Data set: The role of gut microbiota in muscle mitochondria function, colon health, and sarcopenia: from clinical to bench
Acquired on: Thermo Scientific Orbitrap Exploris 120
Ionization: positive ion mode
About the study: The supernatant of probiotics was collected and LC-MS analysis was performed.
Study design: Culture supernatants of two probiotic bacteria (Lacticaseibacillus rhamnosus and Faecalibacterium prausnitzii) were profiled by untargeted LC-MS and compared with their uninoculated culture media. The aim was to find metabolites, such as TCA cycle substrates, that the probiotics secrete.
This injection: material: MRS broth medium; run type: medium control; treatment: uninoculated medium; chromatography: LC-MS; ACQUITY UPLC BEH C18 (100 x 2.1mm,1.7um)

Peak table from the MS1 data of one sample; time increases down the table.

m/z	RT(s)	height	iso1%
879.5	208	8.3e5	-
767.9	208	7.6e5	-
639.0	208	7.6e5	-
551.5	208	7.0e5	-
984.1	208	6.9e5	-
920.5	208	6.8e5	-
633.5	208	6.4e5	-
246.0	208	6.2e6	-
120.1	208	4.7e6	-
726.9	208	3.7e6	26
497.0	208	2.5e6	-
286.0	208	1.4e6	-
268.0	208	1.3e6	-
285.0	208	1.2e6	-
305.1	208	1.1e6	-
674.5	208	1.1e6	-
685.9	208	1.0e6	-
387.1	208	9.2e5	-
832.9	208	8.3e5	-
603.9	208	7.5e5	-
697.9	208	7.3e5	-
727.4	208	6.8e5	-
809.4	208	6.6e5	-
891.4	208	5.5e5	-
480.9	209	2.8e6	-
562.9	209	2.7e6	-
398.9	209	2.5e6	-
415.0	209	1.8e6	-
680.3	209	1.4e6	-
102.1	209	1.0e6	-
668.9	209	9.8e5	-
750.9	209	9.8e5	-
699.3	209	8.7e5	-
240.1	209	8.5e5	-
443.2	209	7.5e5	-
250.9	210	3.7e6	-
333.0	210	3.2e6	-
598.3	210	2.2e6	-
316.9	210	2.0e6	-
372.2	210	8.3e5	-
603.0	210	7.0e5	-
250.1	210	6.9e5	-
520.9	210	6.7e5	-
586.9	210	5.8e5	-
125.0	210	2.4e6	-
200.1	210	1.8e6	-
554.3	210	1.4e6	29
211.0	210	1.2e6	-
247.1	210	9.8e5	-
219.1	210	6.4e5	-
265.1	211	5.6e6	26
389.2	211	4.2e6	-
234.9	211	1.4e6	8
197.1	211	1.2e6	-
310.2	211	9.2e5	-
274.9	211	8.7e5	-
103.0	211	5.8e5	-
282.2	212	1.4e6	-
345.2	212	9.9e5	34
536.2	212	6.3e5	32
260.2	212	7.6e6	-
227.1	212	1.8e6	-
199.1	212	1.5e6	-
181.1	212	9.7e5	-
198.1	212	6.3e5	-
668.4	212	5.6e5	-
748.4	212	5.4e5	-
144.1	213	2.3e6	-
263.1	213	1.6e6	-
371.2	213	1.2e6	-
234.1	213	1.1e6	-
256.1	213	6.5e5	-
336.1	213	5.6e5	-
348.1	214	3.9e6	14
430.2	214	2.7e6	23
388.2	214	2.3e6	-
283.1	214	1.9e6	-
292.1	214	1.4e6	32
549.2	214	8.6e5	-
452.2	214	7.3e5	-
519.2	214	5.4e5	-
316.1	214	5.3e5	-
182.1	214	3.1e6	-
301.1	214	2.9e6	-
314.1	214	2.6e6	-
323.1	214	2.1e6	-
479.2	214	1.7e6	21
561.3	214	1.4e6	28
266.1	214	1.3e6	-
307.1	214	1.2e6	-
308.1	214	8.8e5	-
218.1	214	7.0e5	-
457.2	214	6.8e5	-
901.4	214	6.3e5	40
744.4	214	6.1e5	56
460.2	214	5.9e5	-
559.3	214	5.7e5	-
576.3	215	3.7e6	31
727.3	215	2.2e6	23
76.0	215	2.1e6	-
801.4	215	1.5e6	39
257.2	215	1.2e6	-
749.3	215	8.3e5	19
611.3	215	7.9e5	-
604.3	215	7.8e5	-
624.3	215	6.3e5	21
684.4	215	5.5e5	-
566.3	216	7.1e6	24
394.2	216	6.5e6	15
513.3	216	5.9e6	25
372.2	216	3.9e6	15
149.0	216	3.6e6	7
210.0	216	3.4e6	-
75.0	216	2.6e6	-
74.0	216	2.1e6	-
319.2	216	1.8e6	-
544.3	216	1.5e6	-
588.2	216	1.3e6	21
345.2	216	1.2e6	-
451.2	216	1.2e6	-
375.1	216	1.1e6	-
397.0	216	1.1e6	-
582.2	216	9.7e5	56
584.1	216	9.4e5	-
341.2	216	8.7e5	-
410.2	216	8.3e5	-
705.3	216	7.8e5	42
332.2	216	7.5e5	-
365.1	216	6.5e6	13
247.1	216	4.6e6	-
196.1	216	1.2e6	-
657.3	216	1.2e6	33
683.3	216	6.8e5	-
678.3	216	6.6e5	-
360.2	216	6.2e5	-
606.3	216	5.5e5	-
635.3	217	6.9e6	31
230.1	217	3.8e6	-
284.1	217	3.0e6	-
613.3	217	2.3e6	-
302.1	217	1.3e6	-
331.2	217	1.0e6	-
362.2	217	9.6e5	-
225.1	217	8.4e5	-
416.3	217	7.9e5	-
291.1	217	6.8e5	-
273.1	217	6.6e5	-
651.2	217	6.4e5	37
220.1	217	5.8e5	-
211.1	218	3.4e6	16
496.8	218	2.2e6	-
614.3	218	2.0e6	39
497.3	218	1.1e6	-
353.1	218	1.1e6	-
585.3	218	1.0e6	34
755.4	218	9.6e5	42
831.4	218	8.4e5	50
300.2	218	6.8e5	-
192.1	218	6.6e5	-
255.1	218	6.3e5	-
509.2	218	6.0e5	-
608.3	218	5.5e5	-
853.4	218	4.8e6	47
204.1	218	3.2e6	-
753.4	218	3.2e6	39
226.1	218	2.9e6	-
216.1	218	2.6e6	-
876.4	218	2.3e6	45
358.2	218	2.1e6	-
160.1	218	2.0e6	-
775.4	218	1.9e6	53
556.3	218	1.6e6	24
875.4	218	1.0e6	-
1013.5	218	9.8e5	55
926.5	218	8.0e5	53
848.4	218	7.5e5	56
506.3	218	6.7e5	-
735.3	218	5.5e5	44
543.2	218	5.5e5	-
521.2	219	7.3e6	23
499.2	219	2.8e6	23
361.2	219	1.8e6	-
537.2	219	1.4e6	22
412.2	219	1.0e6	26
469.2	219	8.7e5	42
244.6	219	7.5e5	-
546.8	219	7.2e5	-
326.2	219	5.8e5	-
673.3	219	5.8e5	-
229.1	220	3.8e6	-
455.2	220	2.8e6	-
180.1	220	2.3e6	-
304.1	220	1.8e6	-
573.1	220	1.7e6	24
488.3	220	1.7e6	-
286.1	220	1.5e6	-
144.1	220	1.5e6	13
315.2	220	1.4e6	-
477.2	220	8.7e5	30
740.3	220	8.5e5	32
549.3	220	8.2e5	42
1070.5	220	8.2e5	48
718.4	220	7.6e5	-
383.2	220	6.3e5	-
86.1	220	6.8e6	-
88.0	220	2.2e6	-
264.1	220	2.2e6	-
175.1	220	2.1e6	-
253.1	220	2.0e6	14
235.1	220	1.5e6	-
414.3	220	1.5e6	-
679.4	220	1.2e6	31
177.0	220	1.1e6	-
155.0	220	1.0e6	-
734.3	220	9.6e5	-
572.1	220	5.9e5	-
600.2	221	3.6e6	25
550.1	221	2.9e6	19
345.2	221	2.4e6	-
642.3	221	2.1e6	31
472.2	221	1.7e6	31
178.1	221	1.7e6	-
269.1	221	1.7e6	-
241.1	221	1.3e6	-
664.3	221	1.2e6	32
183.1	221	1.1e6	-
176.1	221	1.1e6	-
454.3	221	8.9e5	-
564.2	221	8.2e5	-
616.2	221	7.8e5	-
170.1	221	7.2e5	-
331.1	222	4.7e6	14
375.2	222	4.7e6	19
110.1	222	4.6e6	-
182.1	222	4.3e6	-
578.3	222	3.4e6	27
409.2	222	2.8e6	-
542.3	222	1.9e6	-
633.3	222	1.7e6	-
338.2	222	1.3e6	-
189.1	222	1.2e6	-
267.1	222	1.2e6	-
583.2	222	1.0e6	22
712.4	222	9.4e5	-
691.3	222	8.5e5	22
337.1	222	7.9e5	-
476.2	222	7.2e5	-
347.1	222	7.2e5	-
778.4	222	5.8e5	-
168.1	222	5.3e6	-
282.1	222	3.9e6	-
545.2	222	3.8e6	28
187.1	222	3.0e6	21
622.3	222	2.7e6	30
417.2	222	2.2e6	-
622.8	222	2.1e6	22
389.2	222	1.7e6	19
398.2	222	1.6e6	-
357.2	222	1.6e6	-
596.3	222	1.1e6	29
633.8	222	1.1e6	-
196.1	222	7.1e5	-
738.3	222	6.9e5	35
716.3	222	6.4e5	-
146.1	223	6.0e6	-
243.1	223	5.8e6	-
485.2	223	3.8e6	-
813.4	223	3.8e6	45
231.1	223	3.7e6	12
507.2	223	3.4e6	29
301.1	223	2.4e6	-
218.1	223	2.3e6	-
344.2	223	2.3e6	-
259.1	223	1.8e6	-
112.1	223	1.6e6	-
626.3	223	1.6e6	45
648.3	223	1.5e6	47
661.3	223	1.2e6	40
401.2	223	9.6e5	-
396.2	223	8.6e5	-
835.4	223	8.6e5	61
380.2	223	8.1e5	-
523.2	223	6.6e5	-
570.3	224	6.2e6	29
592.3	224	4.0e6	26
491.2	224	3.6e6	23
613.1	224	1.8e6	30
608.2	224	1.1e6	34
372.2	224	7.1e5	-
249.1	224	5.6e5	-
450.3	224	8.4e6	21
233.1	224	8.0e6	-
388.2	224	4.8e6	-
173.1	224	3.6e6	-
525.3	224	2.9e6	-
410.2	224	1.5e6	-
519.2	224	1.3e6	17
327.2	224	1.0e6	-
190.1	224	9.1e5	-
701.3	224	6.4e5	-
300.2	224	6.0e5	-
445.2	224	5.8e5	-
227.1	225	1.7e6	-
509.3	225	1.2e6	-
432.2	225	1.0e6	21
710.3	225	9.5e5	-
419.2	225	9.2e5	-
583.3	225	8.5e5	-
402.3	225	7.8e5	-
214.6	225	7.6e5	-
503.3	225	7.4e5	-
605.3	225	6.7e5	-
940.4	225	6.2e5	-
634.3	225	5.9e5	-
562.3	225	5.8e5	37
869.4	226	7.8e6	47
328.1	226	5.9e6	14
215.1	226	2.6e6	-
590.1	226	2.6e6	25
556.3	226	1.9e6	26
522.2	226	1.3e6	-
847.4	226	1.3e6	46
864.4	226	1.3e6	39
885.3	226	1.1e6	41
630.3	226	1.1e6	-
288.1	226	1.0e6	-
474.2	226	9.7e5	-
654.4	226	8.5e5	40
273.1	226	5.8e5	-
624.2	226	7.9e6	31
602.3	226	5.6e6	31
118.1	226	3.5e6	-
526.3	226	2.5e6	-
441.2	226	2.5e6	-
447.2	226	2.4e6	-
339.1	226	1.4e6	-
640.2	226	1.1e6	-
321.1	226	9.9e5	-
350.1	226	8.9e5	37
552.2	226	8.7e5	25
484.2	226	7.1e5	-
695.4	226	6.2e5	-
820.4	226	6.0e5	-
819.9	226	5.4e5	-
675.4	227	1.1e6	-
371.2	227	6.9e5	-
1007.5	227	5.5e5	70
1029.5	227	5.3e5	-
296.1	228	4.9e6	10
104.1	228	4.5e6	-
537.2	228	3.7e6	15
284.1	228	1.7e6	-
601.3	228	8.9e5	-
362.1	228	8.9e5	-
221.0	228	7.0e5	-
334.2	228	6.2e5	-
358.2	228	4.3e6	12
471.2	228	3.7e6	-
615.3	228	1.6e6	-
369.1	228	9.9e5	-
184.1	228	8.4e5	-
125.0	228	6.8e5	-
686.3	228	5.8e5	-
543.3	229	5.0e6	21
189.1	229	4.3e6	-
176.1	229	2.8e6	-
159.1	229	1.8e6	-
635.3	229	1.1e6	-
499.3	230	6.2e6	25
767.4	230	4.1e6	45
347.2	230	3.9e6	-
317.2	230	2.6e6	-
570.3	230	2.6e6	32
789.3	230	1.6e6	45
620.3	230	1.2e6	31
843.4	230	9.4e5	51
444.3	230	7.7e5	-
403.2	230	7.0e5	-
493.3	230	5.5e5	-
175.1	230	7.7e6	-
270.2	230	7.0e6	-
804.4	230	4.2e6	35
436.2	230	3.1e6	-
488.2	230	1.6e6	-
361.2	230	1.5e6	-
826.3	230	1.4e6	-
384.2	230	1.3e6	-
972.4	230	1.3e6	43
357.2	230	1.1e6	-
714.3	230	1.0e6	-
752.4	230	8.3e5	49
302.1	230	7.8e5	-
404.2	230	7.8e5	-
613.3	230	7.4e5	-
430.2	230	5.8e5	-
252.1	231	5.2e6	10
303.2	231	3.2e6	-
797.4	231	2.2e6	-
304.2	231	2.1e6	14
630.3	231	2.1e6	-
